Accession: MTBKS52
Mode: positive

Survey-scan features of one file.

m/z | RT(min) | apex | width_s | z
532.070 | 4.28 | 2.0e0 | 6 | -
159.969 | 4.29 | 1.1e1 | 4 | -
143.961 | 4.30 | 8.1e0 | 6 | -
144.980 | 4.30 | 3.3e0 | 2 | -
577.175 | 4.31 | 1.6e1 | 6 | -
184.993 | 4.31 | 3.3e0 | 4 | -
111.982 | 4.32 | 1.4e1 | 5 | -
141.961 | 4.34 | 3.7e1 | 23 | -
112.956 | 4.34 | 1.0e1 | 4 | -
186.961 | 4.35 | 3.2e1 | 3 | -
115.969 | 4.36 | 1.0e1 | 7 | -
158.002 | 4.36 | 1.1e1 | 5 | -
130.012 | 4.36 | 9.1e0 | 3 | -
147.045 | 4.37 | 1.3e1 | 5 | -
100.008 | 4.38 | 2.0e0 | 3 | -
179.076 | 4.39 | 2.4e1 | 4 | -
117.940 | 4.39 | 8.1e0 | 6 | -
111.022 | 4.40 | 3.1e1 | 16 | -
664.086 | 4.40 | 1.9e1 | 4 | -
559.061 | 4.41 | 1.8e1 | 5 | -
841.142 | 4.42 | 2.4e1 | 3 | -
786.213 | 4.42 | 1.8e1 | 4 | -
682.097 | 4.42 | 1.5e1 | 4 | -
141.963 | 4.46 | 3.2e1 | 3 | -
593.153 | 4.46 | 1.3e1 | 3 | -
111.021 | 4.48 | 3.5e1 | 5 | -
158.008 | 4.48 | 1.6e1 | 7 | -
565.163 | 4.49 | 1.1e1 | 7 | -
130.007 | 4.49 | 1.0e1 | 5 | -
169.983 | 4.49 | 8.1e0 | 7 | -
186.960 | 4.50 | 2.5e1 | 10 | -
737.415 | 4.50 | 1.2e1 | 4 | -
112.960 | 4.50 | 1.1e1 | 10 | -
758.194 | 4.50 | 9.1e0 | 3 | -
624.183 | 4.50 | 5.1e0 | 4 | -
102.092 | 4.50 | 5.1e0 | 3 | -
102.016 | 4.51 | 8.7e0 | 5 | -
679.142 | 4.51 | 5.1e0 | 2 | -
147.049 | 4.52 | 3.0e0 | 3 | -
566.314 | 4.52 | 3.0e0 | 4 | -
